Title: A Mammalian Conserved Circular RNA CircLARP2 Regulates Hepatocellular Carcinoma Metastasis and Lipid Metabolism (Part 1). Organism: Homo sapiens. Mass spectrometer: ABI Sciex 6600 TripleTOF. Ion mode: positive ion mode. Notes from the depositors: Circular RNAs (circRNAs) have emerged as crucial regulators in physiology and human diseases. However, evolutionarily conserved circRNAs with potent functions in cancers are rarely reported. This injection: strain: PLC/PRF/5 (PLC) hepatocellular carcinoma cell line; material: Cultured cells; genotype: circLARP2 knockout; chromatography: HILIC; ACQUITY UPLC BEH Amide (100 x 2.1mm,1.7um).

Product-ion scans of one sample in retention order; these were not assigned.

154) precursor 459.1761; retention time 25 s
strong (>30%): 89.055 347.145 403.188

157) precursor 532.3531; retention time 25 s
strong (>30%): 46.064 375.172 431.221 435.345 450.173 487.280 487.301 487.314 532.352

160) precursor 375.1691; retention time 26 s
strong (>30%): 74.046 263.042 319.120
medium (5-30%): 57.072 183.086 263.062 341.022 357.072

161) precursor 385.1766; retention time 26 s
strong (>30%): 385.183 385.288

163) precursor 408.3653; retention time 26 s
strong (>30%): 45.035 57.069 85.063 89.061 133.084 149.016 195.119 195.133

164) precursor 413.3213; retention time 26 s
strong (>30%): 372.151 372.168 372.176

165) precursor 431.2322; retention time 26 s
strong (>30%): 98.983 261.020 319.108 326.980 375.158 375.169 375.202
medium (5-30%): 98.989 263.046 326.952 337.058

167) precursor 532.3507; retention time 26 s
strong (>30%): 89.061 133.079 239.147 431.218 435.342 435.366 487.289

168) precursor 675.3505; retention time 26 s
strong (>30%): 675.345
weak (<5%): 83.049 149.049 149.062 163.109 163.121 205.118 349.127 387.144 453.211 513.232 513.273 619.291 619.319 639.381 673.250

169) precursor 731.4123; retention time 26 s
strong (>30%): 731.419
medium (5-30%): 675.334
weak (<5%): 83.046 205.116 453.196 569.297 675.356 675.378 729.133 729.190

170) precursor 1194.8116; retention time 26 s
strong (>30%): 1194.799
weak (<5%): 675.345 729.292 731.377 731.400 731.445 785.328 785.367 787.507 841.406 841.439 843.519 897.427 897.464 897.486 897.523 953.524 953.563 953.594 1009.612 1065.672 1191.163

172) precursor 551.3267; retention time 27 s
strong (>30%): 495.275
medium (5-30%): 439.201
weak (<5%): 327.082 327.097 383.151 437.850 493.737

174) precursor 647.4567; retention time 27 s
strong (>30%): 647.461
weak (<5%): 441.282 495.265 551.326 607.382 607.410

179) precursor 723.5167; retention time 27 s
strong (>30%): 133.100
medium (5-30%): 723.524
weak (<5%): 59.058 91.054 147.080 153.090 391.319 607.413 608.394 663.438 663.470 664.444

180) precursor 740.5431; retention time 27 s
strong (>30%): 133.104
medium (5-30%): 91.058 153.092 171.105 409.329 427.346 723.516
weak (<5%): 69.033 85.064 135.081 147.080 151.073 169.085 239.236 285.176 391.330 557.417 573.402 575.423 589.391 705.506 705.536

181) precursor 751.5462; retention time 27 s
strong (>30%): 133.100
medium (5-30%): 147.082 663.463 751.549
weak (<5%): 71.045 89.073 91.051 97.027 105.070 151.073 153.090 169.083 267.275 285.181 299.152 333.174 435.345 551.329 599.422 601.440 607.372 723.539

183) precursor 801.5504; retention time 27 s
strong (>30%): 219.173
weak (<5%): 801.560

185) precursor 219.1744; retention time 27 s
strong (>30%): 203.148
medium (5-30%): 67.055 69.072 81.070 91.056 93.069 105.074 107.089 119.087 121.103 133.102 145.100 147.120 161.109 161.130 187.114
weak (<5%): 79.057 143.088 170.110 175.146 185.136 188.125

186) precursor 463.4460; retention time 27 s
strong (>30%): 463.448
weak (<5%): 203.146 219.173 407.384

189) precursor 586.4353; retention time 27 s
strong (>30%): 474.308 530.376 586.440
weak (<5%): 313.271 313.281 362.183 418.244 418.267 495.262 551.352 551.475 551.504

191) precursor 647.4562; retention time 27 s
strong (>30%): 647.458
weak (<5%): 441.282 495.262 551.323 607.399

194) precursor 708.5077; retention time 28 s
strong (>30%): 663.456
medium (5-30%): 46.066 551.329 607.393 708.506
weak (<5%): 495.256 495.278 661.402

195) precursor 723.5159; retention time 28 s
strong (>30%): 133.099
medium (5-30%): 723.520
weak (<5%): 91.055 147.077 153.087 285.188 663.431

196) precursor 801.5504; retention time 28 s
strong (>30%): 219.175

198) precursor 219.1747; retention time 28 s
strong (>30%): 203.146
medium (5-30%): 105.071 119.087 121.100 133.104 161.132
weak (<5%): 67.057 69.071 79.055 81.072 91.059 93.073 107.085 143.084 145.103 147.118 161.107 170.115 175.150 185.130 187.112 188.125

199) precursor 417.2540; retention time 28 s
strong (>30%): 305.129 361.200
medium (5-30%): 57.068 116.052 172.113 203.148 219.169 249.059
weak (<5%): 59.986 69.067 73.047 77.034 88.022 118.050 119.087 121.102 128.145 133.105 213.962 239.969 241.972 360.082

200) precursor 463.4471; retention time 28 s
strong (>30%): 463.448
weak (<5%): 342.022 351.331 407.381

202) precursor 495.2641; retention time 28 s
strong (>30%): 361.195 383.134 439.198 495.265
medium (5-30%): 57.068 327.074 327.092 417.248 417.265
weak (<5%): 57.074 71.088 142.942 227.048 227.063 249.190 251.041 269.107 269.121 305.127 328.175 437.832 463.342

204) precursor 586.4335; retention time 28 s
strong (>30%): 474.314 530.379 586.434
weak (<5%): 130.155 153.094 313.268 324.206 418.239 418.267 472.843 528.730 551.478 551.494 584.618

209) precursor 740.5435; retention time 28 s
strong (>30%): 133.104 427.358 723.539
medium (5-30%): 153.087 171.099 409.332 557.391 575.413 575.450 685.439
weak (<5%): 69.032 147.074 147.086 169.087 239.236 285.188 333.161 407.307 453.324 589.388 705.498 705.521

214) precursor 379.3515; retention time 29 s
strong (>30%): 379.348
medium (5-30%): 116.048 116.055 323.296 323.319
weak (<5%): 44.012 59.988 81.067 85.068 88.018 109.096 123.114 129.018 148.018 185.090 186.080 211.151 232.066 267.236 330.992 351.315 358.981

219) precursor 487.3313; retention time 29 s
strong (>30%): 375.202 431.271
medium (5-30%): 133.102 134.103 319.130 319.150 401.213
weak (<5%): 57.069 93.067 105.071 111.118 133.091 135.099 258.268 260.169 263.092 319.118 374.027 374.049 378.019 457.451

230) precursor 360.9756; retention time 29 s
strong (>30%): 116.052
medium (5-30%): 59.990 88.021 118.050 149.021 213.958 241.967 360.976
weak (<5%): 57.070 68.996 72.078 89.023 90.015 111.005 117.052 129.019 211.950 239.963 249.057 249.072 305.127 305.146

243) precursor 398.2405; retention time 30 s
strong (>30%): 398.238
weak (<5%): 376.256

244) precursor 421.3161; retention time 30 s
strong (>30%): 376.256
weak (<5%): 46.065 302.191 398.235

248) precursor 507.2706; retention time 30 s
strong (>30%): 507.274

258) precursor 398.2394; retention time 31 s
strong (>30%): 398.240
weak (<5%): 376.256

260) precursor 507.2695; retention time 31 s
strong (>30%): 507.271
weak (<5%): 133.104

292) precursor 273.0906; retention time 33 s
strong (>30%): 255.251 273.093
medium (5-30%): 57.072 86.061 87.062 100.078 101.076 254.253
weak (<5%): 41.038 43.056 44.048 46.066 58.069 70.066 71.085 72.080 85.099 118.085 119.087 213.241 225.243 255.094

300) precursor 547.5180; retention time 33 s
strong (>30%): 210.182 227.209
medium (5-30%): 530.482 547.522
weak (<5%): 89.061 90.063 133.083 165.089 177.101 177.118 178.120 209.191 209.203 266.169 291.233 292.232 335.257 336.266 403.217 404.242 512.465 529.147

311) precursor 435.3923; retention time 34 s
strong (>30%): 154.119 171.149
weak (<5%): 56.051 67.051 69.068 81.072 83.087 91.056 95.082 95.088 109.105 111.119 119.083 121.102 137.095 153.135 400.310 401.311 417.371 418.354 418.371 435.398

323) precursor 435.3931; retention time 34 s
strong (>30%): 154.119 171.152
medium (5-30%): 109.095 400.335 417.374
weak (<5%): 56.049 56.053 67.051 69.068 71.080 91.051 109.107 110.097 119.089 137.089 153.127 169.023 383.291 401.289 401.306 418.365 435.395

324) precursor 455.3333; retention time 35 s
strong (>30%): 455.331
weak (<5%): 57.069 73.025 85.100 89.053 89.065 109.098 125.093 133.079 154.132 171.141 171.151 171.162 175.154 177.101 193.150 202.076 226.212 228.197 228.203 240.252 437.418

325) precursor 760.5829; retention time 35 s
strong (>30%): 184.072 760.583

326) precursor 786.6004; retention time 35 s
strong (>30%): 184.072 786.596
weak (<5%): 760.583

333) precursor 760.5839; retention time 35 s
strong (>30%): 184.072 760.583

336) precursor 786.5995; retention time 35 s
strong (>30%): 184.072 786.600

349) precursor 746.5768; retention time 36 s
strong (>30%): 184.072
medium (5-30%): 732.556
weak (<5%): 185.078 605.545

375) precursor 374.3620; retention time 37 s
strong (>30%): 312.331
medium (5-30%): 71.082 74.062 88.075 102.091 326.343 338.326 356.348
weak (<5%): 41.040 56.052 57.073 58.061 58.065 68.049 70.066 118.090 122.073 217.064 268.298 284.287 284.304 338.300

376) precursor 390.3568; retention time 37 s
strong (>30%): 328.326 390.361
medium (5-30%): 256.265 274.263 284.283 284.297 292.292 312.133 312.155 316.268 316.283
weak (<5%): 44.048 70.059 72.077 82.065 83.080 85.102 87.043 132.096 146.116 312.324 374.348

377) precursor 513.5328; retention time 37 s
strong (>30%): 256.260 284.292 513.532
medium (5-30%): 390.350
weak (<5%): 228.231 240.270 274.258 284.257 290.270 312.317 312.334 312.336 390.372

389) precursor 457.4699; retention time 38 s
strong (>30%): 228.237 256.258
medium (5-30%): 102.091 200.195 212.224 212.238 246.235 284.297 284.306
weak (<5%): 59.045 232.079 284.320 323.215 401.210

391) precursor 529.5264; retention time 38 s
strong (>30%): 256.260 529.525
medium (5-30%): 284.290 284.309 300.281
weak (<5%): 133.088 133.099 228.218 228.237 312.309 333.307 485.479 485.497

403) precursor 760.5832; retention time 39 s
strong (>30%): 184.072 760.591
weak (<5%): 86.099

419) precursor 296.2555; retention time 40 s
strong (>30%): 57.070 59.047 67.051 81.066 83.087 89.064 95.091 107.083 109.099 121.106

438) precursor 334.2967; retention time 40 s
strong (>30%): 272.251 330.340 334.296
medium (5-30%): 81.070 88.071 95.081 95.089 102.085 132.097 228.237 242.252 286.307 312.322
weak (<5%): 57.070 67.054 70.059 86.096 88.076 97.100 121.100 144.061 144.071

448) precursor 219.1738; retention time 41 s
strong (>30%): 132.084 160.078 203.144 219.171
medium (5-30%): 88.042 93.072 105.072 115.057 117.055 119.083 121.100 130.069 133.101 142.064 143.073 145.053 147.120 159.087 161.134 170.062 170.106 187.107

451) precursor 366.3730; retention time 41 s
strong (>30%): 330.343
medium (5-30%): 57.072 69.065 71.082 81.070 85.098 88.074 95.087 97.094 99.114 111.075 135.115 149.129 286.310 312.326 312.336

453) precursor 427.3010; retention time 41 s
strong (>30%): 427.305
medium (5-30%): 324.323 381.110 410.211

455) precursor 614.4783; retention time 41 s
strong (>30%): 89.056 133.089 177.106 415.264 614.478
medium (5-30%): 45.030 133.075 175.093 221.127 221.141 327.186 357.054 359.056 404.968 415.290 597.456

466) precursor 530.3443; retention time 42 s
strong (>30%): 46.067 127.072 133.096 133.107 149.100 153.085 171.098 189.107 189.123
medium (5-30%): 103.035 147.084 149.111 171.109 257.254 389.268 485.272

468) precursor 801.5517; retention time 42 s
strong (>30%): 219.177
medium (5-30%): 801.550
weak (<5%): 184.065 220.135 706.560 728.493 742.509 784.546

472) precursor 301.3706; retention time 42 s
strong (>30%): 56.045 70.065 72.088 81.068 93.068 253.264 267.009 283.284
